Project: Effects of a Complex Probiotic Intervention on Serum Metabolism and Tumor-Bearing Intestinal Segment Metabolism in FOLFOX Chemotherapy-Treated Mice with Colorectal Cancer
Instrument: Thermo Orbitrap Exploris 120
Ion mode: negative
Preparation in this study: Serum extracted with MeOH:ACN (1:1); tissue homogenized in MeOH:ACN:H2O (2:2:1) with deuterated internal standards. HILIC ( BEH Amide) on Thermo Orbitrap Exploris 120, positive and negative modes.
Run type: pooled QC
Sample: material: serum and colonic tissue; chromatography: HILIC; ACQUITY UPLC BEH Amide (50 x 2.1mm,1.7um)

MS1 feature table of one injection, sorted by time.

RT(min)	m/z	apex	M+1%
1.36	820.559	5.5e5	75
1.36	75.008	4.7e5	-
1.36	182.929	4.4e5	-
1.36	818.538	4.4e5	-
1.36	722.511	3.4e5	41
1.36	279.030	3.4e5	-
1.36	367.044	3.3e5	-
1.36	163.840	3.3e5	-
1.36	112.896	3.3e5	-
1.36	300.073	3.2e5	-
1.36	479.276	3.2e5	-
1.36	165.837	3.1e5	-
1.36	267.072	3.1e5	-
1.36	746.510	3.0e5	58
1.36	155.910	3.0e5	-
1.36	748.525	2.9e5	57
1.36	324.038	2.4e5	-
1.36	258.991	2.4e5	-
1.36	138.970	2.4e5	-
1.36	168.857	2.4e5	-
1.36	309.206	2.4e5	-
1.36	244.022	2.4e5	-
1.36	329.101	2.3e5	-
1.36	153.981	2.2e5	-
1.36	606.295	2.1e5	-
1.36	656.368	2.0e5	-
1.36	240.063	1.9e5	-
1.36	441.239	1.9e5	-
1.36	750.541	1.8e5	-
1.36	842.543	1.8e5	-
1.36	197.012	1.6e5	-
1.36	762.505	1.5e5	-
1.36	257.067	1.5e5	-
1.37	306.057	1.9e6	11
1.37	137.035	7.7e5	-
1.37	135.970	6.8e5	-
1.37	340.079	6.6e5	-
1.37	288.921	6.5e5	-
1.37	418.225	6.5e5	-
1.37	586.230	6.3e5	26
1.37	302.898	5.4e5	-
1.37	416.227	5.1e5	-
1.37	199.037	5.0e5	-
1.37	304.895	4.9e5	-
1.37	554.287	4.8e5	44
1.37	276.028	4.7e5	-
1.37	602.203	4.5e5	-
1.37	432.222	4.3e5	-
1.37	183.015	4.3e5	-
1.37	161.008	3.9e5	-
1.37	315.002	3.8e5	-
1.37	218.081	3.7e5	-
1.37	507.290	3.6e5	-
1.37	413.055	3.6e5	-
1.37	228.015	3.4e5	-
1.37	248.034	3.4e5	-
1.37	160.040	3.4e5	-
1.37	266.921	3.3e5	-
1.37	497.286	3.2e5	-
1.37	329.084	3.0e5	-
1.37	843.548	2.7e5	-
1.37	610.229	2.6e5	-
1.37	152.883	2.6e5	-
1.37	96.969	2.4e5	-
1.37	342.076	2.2e5	-
1.37	166.061	2.2e5	-
1.37	150.886	2.1e5	-
1.37	184.926	2.1e5	-
1.37	98.020	2.1e5	-
1.37	766.514	1.8e5	-
1.37	604.201	1.8e5	-
1.37	166.860	1.8e5	-
1.37	626.204	1.7e5	-
1.37	180.077	1.6e5	-
1.37	253.039	1.6e5	-
1.37	226.026	1.5e5	-
1.37	275.044	1.5e5	-
1.38	137.024	1.3e6	-
1.38	664.309	3.4e5	-
1.38	132.900	3.2e5	-
1.38	211.000	2.2e5	-
1.38	201.034	1.9e5	-
1.38	871.579	1.8e5	-
1.38	782.212	1.7e5	-
1.38	615.266	1.7e5	-
1.38	206.020	1.5e5	-
1.38	208.963	1.5e5	-
1.38	130.957	1.5e5	-
1.39	588.214	1.5e6	36
1.39	599.260	8.3e5	24
1.39	615.234	7.3e5	28
1.39	517.281	6.3e5	28
1.39	154.036	4.8e5	-
1.39	591.266	4.3e5	24
1.39	84.009	3.1e5	-
1.39	629.223	2.5e5	-
1.39	766.539	1.5e5	-
1.39	720.297	1.5e5	-
1.40	288.618	1.6e6	37
1.40	79.957	1.3e6	-
